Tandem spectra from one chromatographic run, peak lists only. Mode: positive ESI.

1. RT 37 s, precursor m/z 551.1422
strong (>30%): 453.167
medium (5-30%): 551.135
weak (<5%): 469.163 491.130

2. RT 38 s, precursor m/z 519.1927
strong (>30%): 437.193
medium (5-30%): 519.195
weak (<5%): 453.165 459.173

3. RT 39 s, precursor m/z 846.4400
strong (>30%): 415.212 432.239
medium (5-30%): 119.086 281.139 846.443
weak (<5%): 135.081 295.117 397.201

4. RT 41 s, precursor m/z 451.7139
strong (>30%): 239.146 434.335 435.365
medium (5-30%): 119.083 133.066 133.088 231.124 369.997 398.309 410.175 416.316 435.162

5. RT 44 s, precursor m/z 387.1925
strong (>30%): 175.015 331.131 387.194
medium (5-30%): 231.078 275.067
weak (<5%): 57.072 71.050 83.050 101.060 105.070 147.117 227.046 314.124 370.187

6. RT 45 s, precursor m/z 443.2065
strong (>30%): 119.085 443.205
medium (5-30%): 147.115 309.132 365.177
weak (<5%): 91.055 117.074 133.063 135.081 323.091 323.186 360.966 383.192 383.213

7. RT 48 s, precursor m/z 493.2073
strong (>30%): 331.130 395.101 433.153 451.163 493.211
medium (5-30%): 377.092 387.194
weak (<5%): 165.030 175.016 275.069 321.030 339.037 347.085 369.184

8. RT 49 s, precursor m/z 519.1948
strong (>30%): 437.192
medium (5-30%): 459.175 519.195
weak (<5%): 119.087 303.118 325.101 395.100 416.213 453.169 502.289

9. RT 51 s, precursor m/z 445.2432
strong (>30%): 445.246
medium (5-30%): 59.065 147.119 367.197
weak (<5%): 89.075 100.111 119.087 120.087 135.080 325.207 385.211 427.319

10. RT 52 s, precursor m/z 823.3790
strong (>30%): 409.174 437.192 823.379
medium (5-30%): 453.165 455.167 763.341
weak (<5%): 408.182 409.237 438.202 442.493 443.343 454.171 481.198 749.243

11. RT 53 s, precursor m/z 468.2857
strong (>30%): 100.112 395.100 451.164 468.287
medium (5-30%): 184.072 239.147 331.130 377.093 387.193 427.138 433.153 451.366
weak (<5%): 175.015 339.031

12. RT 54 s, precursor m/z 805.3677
strong (>30%): 437.193 805.371
medium (5-30%): 391.164
weak (<5%): 391.219 407.182 527.186

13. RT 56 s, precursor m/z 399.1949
strong (>30%): 343.130 399.193
medium (5-30%): 83.050 119.085 175.015 227.046 283.108 287.068
weak (<5%): 120.087 129.069 235.148 256.966 317.112 338.968

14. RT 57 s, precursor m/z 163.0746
strong (>30%): 77.040 105.034 163.075
weak (<5%): 50.018 51.026 53.042 79.056 95.051

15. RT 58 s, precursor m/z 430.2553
strong (>30%): 88.077 88.113 430.261
medium (5-30%): 133.066 251.130 413.200
weak (<5%): 70.065 120.089 134.103 279.119 313.123 314.128 370.194 413.283

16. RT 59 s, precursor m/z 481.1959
strong (>30%): 481.194
medium (5-30%): 421.223 425.113
weak (<5%): 133.065 181.025 185.098 195.041 313.118 369.053 421.137 421.179 423.146 423.196 428.368

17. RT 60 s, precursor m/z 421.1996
strong (>30%): 421.196
weak (<5%): 163.073 256.968 257.007 274.979 338.966 339.217 361.207 379.206 403.292

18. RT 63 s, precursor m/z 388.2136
strong (>30%): 315.134 371.198 371.314 388.212
medium (5-30%): 88.082 129.054 163.077 175.016 177.114 231.077 259.073 259.188 328.086 371.223

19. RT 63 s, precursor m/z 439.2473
strong (>30%): 119.086 261.112 439.247
medium (5-30%): 111.046 133.064 368.300 386.313
weak (<5%): 88.113 89.114 135.079 337.185 379.200 379.235 407.278

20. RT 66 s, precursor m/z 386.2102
strong (>30%): 215.143 313.119 386.211
medium (5-30%): 57.073 74.098 133.064 159.080 187.110 219.137 369.181
weak (<5%): 88.076 131.085 201.124 369.260

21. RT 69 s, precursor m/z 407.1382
strong (>30%): 407.139
medium (5-30%): 347.148
weak (<5%): 129.102 135.083 175.018 305.113 333.247 343.227 348.043 351.089 351.108 365.160 389.261 389.332

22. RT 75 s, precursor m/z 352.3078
strong (>30%): 335.278
medium (5-30%): 74.098 133.086 177.109 195.123 292.167 309.173 310.170
weak (<5%): 89.059 89.069 101.062 133.066 278.093 320.229

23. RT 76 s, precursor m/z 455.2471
strong (>30%): 119.085 366.324 384.334 455.243
medium (5-30%): 59.062 104.105 239.151 240.152 256.218 297.180 373.169 397.195
weak (<5%): 59.069 279.121

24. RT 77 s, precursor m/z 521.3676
strong (>30%): 184.073
medium (5-30%): 104.107 185.077 503.332
weak (<5%): 86.097 105.110 125.000 258.111 338.276 444.259 519.662

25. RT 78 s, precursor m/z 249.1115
strong (>30%): 133.064
medium (5-30%): 105.071 231.101 249.111
weak (<5%): 69.035 77.040 79.057 99.045 107.086 131.087 135.110 143.084 145.103 219.116

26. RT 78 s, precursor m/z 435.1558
strong (>30%): 379.086 435.156
medium (5-30%): 119.084 323.024 418.221
weak (<5%): 149.016 175.015 375.143 393.189 417.333 417.369

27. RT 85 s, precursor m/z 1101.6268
strong (>30%): 1101.630
medium (5-30%): 558.296 582.296
weak (<5%): 104.108 499.223 523.223 1077.635 1098.069

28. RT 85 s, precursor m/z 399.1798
strong (>30%): 399.181
medium (5-30%): 338.966 339.169 341.180
weak (<5%): 119.084 137.083 199.069 256.964 265.136 279.161 299.163 340.255 357.167 381.309

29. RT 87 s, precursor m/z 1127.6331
strong (>30%): 1127.640
medium (5-30%): 558.294 608.310
weak (<5%): 499.219 549.238 583.298 584.289 737.498

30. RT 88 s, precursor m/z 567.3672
strong (>30%): 508.250 567.366
medium (5-30%): 104.107 507.155 507.245
weak (<5%): 105.110 146.981 384.256 425.149 464.225 483.245 533.260 542.325 565.521

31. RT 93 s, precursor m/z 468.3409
strong (>30%): 283.175 468.345
medium (5-30%): 89.062 104.106 133.086 177.111 184.072 451.361
weak (<5%): 100.110 119.086 124.999 195.119 239.147 265.163

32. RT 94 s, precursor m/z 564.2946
strong (>30%): 119.086 547.265 561.393 564.299
medium (5-30%): 133.066 229.007 279.119 413.196 427.174 461.207 477.214 482.733 505.236 534.295

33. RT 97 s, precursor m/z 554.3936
strong (>30%): 496.339
medium (5-30%): 184.073 478.329 554.392
weak (<5%): 104.107 258.110 537.454

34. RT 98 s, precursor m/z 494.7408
strong (>30%): 375.183 435.175
medium (5-30%): 88.114 229.003 293.183 327.202 327.214 375.149 453.191 477.242
weak (<5%): 121.101 133.084 184.078 229.014

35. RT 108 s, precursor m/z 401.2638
strong (>30%): 281.179 401.265
medium (5-30%): 299.190 341.095 341.200 343.196
weak (<5%): 85.029 86.032 317.201 341.184 342.103 342.274 359.184 383.323

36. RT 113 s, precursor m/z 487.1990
strong (>30%): 487.200
medium (5-30%): 219.055 353.127
weak (<5%): 280.994 319.195 353.180 469.302

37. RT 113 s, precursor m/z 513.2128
strong (>30%): 457.151 513.213
weak (<5%): 184.074 185.076 186.077 250.984 393.182 455.694

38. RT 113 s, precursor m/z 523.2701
strong (>30%): 184.074 505.349
medium (5-30%): 104.108 105.111 125.000 185.077
weak (<5%): 86.097 166.062 258.111 339.290 340.294 446.276 521.678

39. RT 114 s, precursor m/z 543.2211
strong (>30%): 487.163 543.220
medium (5-30%): 104.108 184.073 280.994 483.197
weak (<5%): 124.999 185.076 319.195 325.216 340.299 484.249 485.263 505.349

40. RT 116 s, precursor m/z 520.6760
strong (>30%): 184.073 401.197 461.243
medium (5-30%): 60.082 104.108 195.044 213.051 259.014 461.202 465.180 479.218 502.333 503.330
weak (<5%): 315.277

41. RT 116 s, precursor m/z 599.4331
strong (>30%): 319.195 599.435
medium (5-30%): 337.206
weak (<5%): 104.108 179.105 219.175 297.243 325.213 346.181 436.251 526.284 591.401

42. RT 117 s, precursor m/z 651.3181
strong (>30%): 651.320
medium (5-30%): 219.174 539.200 595.252 633.352
weak (<5%): 163.112 325.210 349.211 371.213 377.093 532.344 534.342 635.392 635.420

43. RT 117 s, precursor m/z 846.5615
strong (>30%): 544.337 846.557
medium (5-30%): 463.219 485.265 566.319
weak (<5%): 104.107 516.355 531.277 532.335 533.341 679.442 743.448 786.343 786.530

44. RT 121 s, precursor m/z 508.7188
strong (>30%): 223.051 397.064 453.123
medium (5-30%): 88.114 159.080 184.071 279.118 321.027 327.207 389.197 449.196
weak (<5%): 183.017 205.042 436.155

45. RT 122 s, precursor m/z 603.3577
strong (>30%): 325.211 531.386 603.362
medium (5-30%): 119.087 301.141 313.211 486.268 518.324 545.334
weak (<5%): 83.084 100.112 104.108 433.158 543.227

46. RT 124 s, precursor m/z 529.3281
strong (>30%): 529.330
medium (5-30%): 104.108 330.207 470.273 492.344 499.792
weak (<5%): 327.286 328.203 329.207 445.202 473.115 489.229 500.294 512.414

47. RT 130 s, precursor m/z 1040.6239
strong (>30%): 510.355 553.254
medium (5-30%): 1040.624
weak (<5%): 104.108 492.346 510.283 532.346 980.345 980.575 981.141 1010.655

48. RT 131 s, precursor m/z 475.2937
strong (>30%): 295.195 313.205 355.215
medium (5-30%): 355.250 373.228
weak (<5%): 307.109 331.216 363.171 373.262 415.240 415.271 415.305 419.234 475.295

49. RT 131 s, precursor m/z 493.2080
strong (>30%): 377.092 433.154
medium (5-30%): 223.051 271.204 279.115 321.029 335.178
weak (<5%): 147.021 215.143 243.174 244.998 434.276 476.300 493.213

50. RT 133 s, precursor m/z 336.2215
strong (>30%): 295.194 313.206
weak (<5%): 56.969 57.070 295.156 319.296 331.218 336.225

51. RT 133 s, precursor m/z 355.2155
strong (>30%): 295.194 313.204
medium (5-30%): 355.216
weak (<5%): 296.196 331.215

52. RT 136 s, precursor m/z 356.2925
strong (>30%): 296.198 314.208
medium (5-30%): 295.194 297.277 313.206 332.222
weak (<5%): 321.282 331.220

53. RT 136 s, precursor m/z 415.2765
strong (>30%): 295.194 313.205
medium (5-30%): 355.215 415.282
weak (<5%): 119.086 331.216 355.252 373.227 373.262

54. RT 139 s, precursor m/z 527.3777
strong (>30%): 527.381
medium (5-30%): 184.072 185.076 186.077 457.151
weak (<5%): 119.085 133.087 187.080 327.199 328.208 467.176 471.108 509.366 510.404

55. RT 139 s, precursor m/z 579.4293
strong (>30%): 301.141 301.211 579.433
weak (<5%): 119.086 237.163 433.288 445.204 519.143 519.209 519.261 519.322 534.285 547.425 577.559

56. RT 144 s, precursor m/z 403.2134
strong (>30%): 321.209 403.212
medium (5-30%): 339.220 343.201
weak (<5%): 57.073 255.120 263.097 283.262 283.273 284.266 321.183 322.256 362.208 362.237

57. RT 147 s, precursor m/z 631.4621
strong (>30%): 327.225 546.353 631.466
medium (5-30%): 487.280 511.445 532.271 614.484
weak (<5%): 104.106 341.307 490.293 549.356 549.372 571.332 613.434

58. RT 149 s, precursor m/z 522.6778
strong (>30%): 184.073
medium (5-30%): 104.108 185.073 403.216 504.342
weak (<5%): 86.098 124.999 224.069 339.289 465.226 492.293 500.797 520.663 520.694

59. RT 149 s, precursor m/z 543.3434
strong (>30%): 543.345
medium (5-30%): 104.108 506.360 513.810
weak (<5%): 162.946 240.099 323.224 341.304 459.218 477.226 503.247 506.291 507.363 514.309

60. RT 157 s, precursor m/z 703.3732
strong (>30%): 643.313 661.323 662.296
medium (5-30%): 703.374
weak (<5%): 184.074 659.420 679.334

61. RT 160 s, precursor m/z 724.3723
strong (>30%): 724.382
medium (5-30%): 88.077 88.113
weak (<5%): 581.244 637.306 722.055

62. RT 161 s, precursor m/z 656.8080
strong (>30%): 581.245 584.253 637.307 639.312 640.316
medium (5-30%): 337.025 393.088 469.120 525.182 582.248 583.251 638.310 654.332 656.808

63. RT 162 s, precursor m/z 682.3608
strong (>30%): 682.364
medium (5-30%): 581.243 637.305
weak (<5%): 393.090 525.180

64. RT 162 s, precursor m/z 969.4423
strong (>30%): 659.286 969.450
medium (5-30%): 643.312 651.300 651.802 660.292 661.322
weak (<5%): 642.314 644.316 650.803 662.329 966.307

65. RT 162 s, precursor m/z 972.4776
strong (>30%): 637.306
medium (5-30%): 581.243 638.310 654.332 972.480
weak (<5%): 525.180 582.246 655.336

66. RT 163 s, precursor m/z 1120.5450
strong (>30%): 1120.549
medium (5-30%): 637.304 659.287 802.394 945.507
weak (<5%): 525.183 581.240 582.242 638.305 660.291 802.902 946.517 977.443 1117.455

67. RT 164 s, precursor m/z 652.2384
strong (>30%): 635.289
medium (5-30%): 184.072 592.471
weak (<5%): 321.212 579.227 635.406 637.293 644.324 645.307

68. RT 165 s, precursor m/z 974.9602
strong (>30%): 637.306 659.288 974.961
medium (5-30%): 581.243 638.309 654.332 660.289
weak (<5%): 525.180 582.246 639.310 655.335 966.448 966.949

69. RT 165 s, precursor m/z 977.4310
strong (>30%): 659.287 977.438
medium (5-30%): 660.290
weak (<5%): 659.787

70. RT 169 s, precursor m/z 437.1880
strong (>30%): 437.192
medium (5-30%): 377.125 420.259
weak (<5%): 210.183 217.053 261.041 261.048 279.053 376.932 377.195 385.313 395.134 402.344 405.329

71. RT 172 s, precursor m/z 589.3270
strong (>30%): 59.063 589.327
weak (<5%): 119.085 531.273 531.361 587.428

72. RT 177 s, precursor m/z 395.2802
strong (>30%): 335.225 395.275
medium (5-30%): 195.122 335.294 353.236 377.340
weak (<5%): 69.070 137.132 151.117 165.135 197.101 293.210 363.289 363.322

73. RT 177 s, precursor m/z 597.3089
strong (>30%): 597.307
medium (5-30%): 59.063 455.136
weak (<5%): 403.205 473.150 537.294

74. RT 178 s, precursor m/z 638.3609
strong (>30%): 582.245 638.358
medium (5-30%): 100.113 337.022 394.087 470.119 525.184 526.183 539.251 581.243
weak (<5%): 159.079 338.027 393.086 636.266

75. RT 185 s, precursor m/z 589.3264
strong (>30%): 59.062 589.325
medium (5-30%): 309.203
weak (<5%): 303.234 337.237 343.195 426.330 442.332 529.158 530.331 531.271 571.430

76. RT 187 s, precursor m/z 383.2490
strong (>30%): 323.226 341.236
medium (5-30%): 383.253
weak (<5%): 301.142 359.246

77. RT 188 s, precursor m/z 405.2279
strong (>30%): 323.226 405.229
medium (5-30%): 341.235 345.217 364.254
weak (<5%): 327.284 327.304 341.263 345.301 359.246 361.237 382.267 387.329

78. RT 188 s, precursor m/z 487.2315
strong (>30%): 307.248 325.258 427.364 487.231
medium (5-30%): 329.243 343.269 367.270 367.308 385.281 385.317 427.286 427.323 445.334 445.374

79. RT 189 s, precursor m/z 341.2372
strong (>30%): 323.225
medium (5-30%): 301.139 341.236
weak (<5%): 67.057 69.073 149.131 152.062 165.070 228.092 229.045 231.212 249.219 265.063 309.283

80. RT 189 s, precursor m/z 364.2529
strong (>30%): 323.225 329.297 341.236
medium (5-30%): 255.258 347.306 364.250
weak (<5%): 56.965 58.077 95.086 96.087 149.024 273.267 328.294 359.246

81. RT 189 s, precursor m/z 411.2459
strong (>30%): 329.243 351.307 411.245
weak (<5%): 95.084 104.990 133.063 181.099 323.181 323.227 329.280 337.271 369.317 393.277 393.339

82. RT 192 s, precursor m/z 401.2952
strong (>30%): 312.299 341.093 401.294
medium (5-30%): 228.092 323.228 341.236 364.867 365.318 383.197 383.244 383.334 384.363
weak (<5%): 195.099

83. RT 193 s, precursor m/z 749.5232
strong (>30%): 629.477 689.495 749.520
medium (5-30%): 465.248 615.463 707.497
weak (<5%): 213.004 309.210 367.283 391.211 405.225 437.253 647.494 667.519

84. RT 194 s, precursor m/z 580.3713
strong (>30%): 184.073 219.174 524.371
medium (5-30%): 301.137 302.148 520.328 539.215 539.238 563.240
weak (<5%): 522.379

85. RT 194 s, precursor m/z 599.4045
strong (>30%): 219.174 220.178 221.181 599.405
medium (5-30%): 582.380
weak (<5%): 163.112 164.115 203.145 539.243 539.282

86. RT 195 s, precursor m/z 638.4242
strong (>30%): 582.246 638.424
medium (5-30%): 59.063 337.027 338.018 393.092 394.101 470.120 525.177 526.181 581.243
weak (<5%): 59.080 329.250 354.195

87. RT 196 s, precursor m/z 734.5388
strong (>30%): 734.531
medium (5-30%): 184.073 449.272 674.528
weak (<5%): 303.237 329.236 367.283 368.285 390.263 450.278 600.486 613.500 614.494 711.485

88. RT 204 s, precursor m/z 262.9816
strong (>30%): 104.994 143.054 203.074 262.981
medium (5-30%): 101.009 119.020 143.018 203.114 245.171
weak (<5%): 82.995 161.065

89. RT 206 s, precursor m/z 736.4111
strong (>30%): 637.342 736.414
medium (5-30%): 100.113 581.280
weak (<5%): 83.086 165.031 353.187 469.151 525.218 607.313 635.288 659.286 734.031

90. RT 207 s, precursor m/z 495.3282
strong (>30%): 495.328
medium (5-30%): 374.934 413.264
weak (<5%): 301.144 463.371

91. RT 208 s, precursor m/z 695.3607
strong (>30%): 695.359
medium (5-30%): 59.063
weak (<5%): 580.542 637.343 693.123

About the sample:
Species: Ovis aries
Material: plasma
Treatment: gestational BPA
Dose: medium
Project: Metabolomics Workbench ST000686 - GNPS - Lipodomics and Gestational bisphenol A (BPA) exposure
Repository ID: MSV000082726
